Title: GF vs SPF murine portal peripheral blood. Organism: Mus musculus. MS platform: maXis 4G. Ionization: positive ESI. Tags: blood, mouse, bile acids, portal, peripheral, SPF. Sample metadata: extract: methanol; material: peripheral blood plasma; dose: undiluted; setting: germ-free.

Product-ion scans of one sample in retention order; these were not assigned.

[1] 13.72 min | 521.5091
162.985	10
228.915	10
229.919	18
239.941	10
258.963	11
282.804	10
360.373	11
377.833	10
451.488	43
457.817	10
460.508	17
478.880	11
480.470	11
498.486	91
499.015	17
507.496	100
507.994	22
517.038	11

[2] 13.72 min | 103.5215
79.017	27
81.015	15
84.962	11
88.026	100
89.024	22
93.020	15
97.028	32
98.030	16
99.021	13

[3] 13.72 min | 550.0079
115.961	45
133.972	35
229.920	14
247.936	18
287.999	11
321.928	13
339.660	12
432.521	11
482.730	13
509.497	13
519.014	13
526.499	20
526.990	100
527.494	57
527.993	15
537.000	18
538.996	12
539.498	14

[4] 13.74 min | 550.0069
115.961	46
133.971	24
167.939	12
319.929	11
336.744	8
470.982	13
471.493	8
480.979	10
481.006	9
508.988	9
510.993	9
519.499	8
525.990	10
526.500	32
526.989	100
527.495	10
528.490	8
536.998	22

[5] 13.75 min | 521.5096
190.861	23
264.274	27
267.797	23
343.772	28
418.896	28
422.846	23
424.346	35
437.306	23
441.802	34
442.483	30
442.523	32
451.518	26
467.825	32
498.487	69
507.503	100
508.000	83
509.492	27
518.995	23

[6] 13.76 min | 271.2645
84.961	15
97.065	15
117.088	12
128.954	26
128.986	20
141.979	14
149.940	18
158.968	20
159.967	16
160.991	12
176.976	26
194.982	14
213.929	12
220.014	12
230.899	16
240.961	13
266.918	21
271.264	100

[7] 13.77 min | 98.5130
77.999	3
82.998	5
87.005	100
88.007	7
88.023	6
96.010	52
97.009	18

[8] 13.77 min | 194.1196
107.045	11
107.958	13
110.964	9
135.047	23
138.068	16
138.960	9
140.959	9
146.995	11
148.004	11
150.939	14
152.970	10
154.970	9
161.938	10
164.987	14
169.977	11
170.916	10
170.947	15
194.120	100

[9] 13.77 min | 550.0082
95.013	9
113.964	12
115.960	51
131.975	13
133.972	19
228.911	9
247.932	13
359.005	8
519.505	9
519.687	8
526.498	10
526.994	100
527.498	28
527.986	18
537.001	15
537.504	10
537.990	13
538.496	16

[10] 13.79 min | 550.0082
95.009	14
115.960	45
220.963	9
229.919	10
271.801	9
386.997	10
446.403	10
466.797	9
470.983	19
519.002	12
525.996	11
526.504	14
526.991	100
527.491	42
527.992	33
528.498	14
533.178	13
536.996	33

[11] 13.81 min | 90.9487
79.002	41
79.021	71
86.021	47
87.005	100
88.024	57

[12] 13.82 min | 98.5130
77.015	6
78.000	42
78.089	5
80.974	3
86.006	6
87.005	100
88.006	13
92.949	4
96.010	69
97.011	17
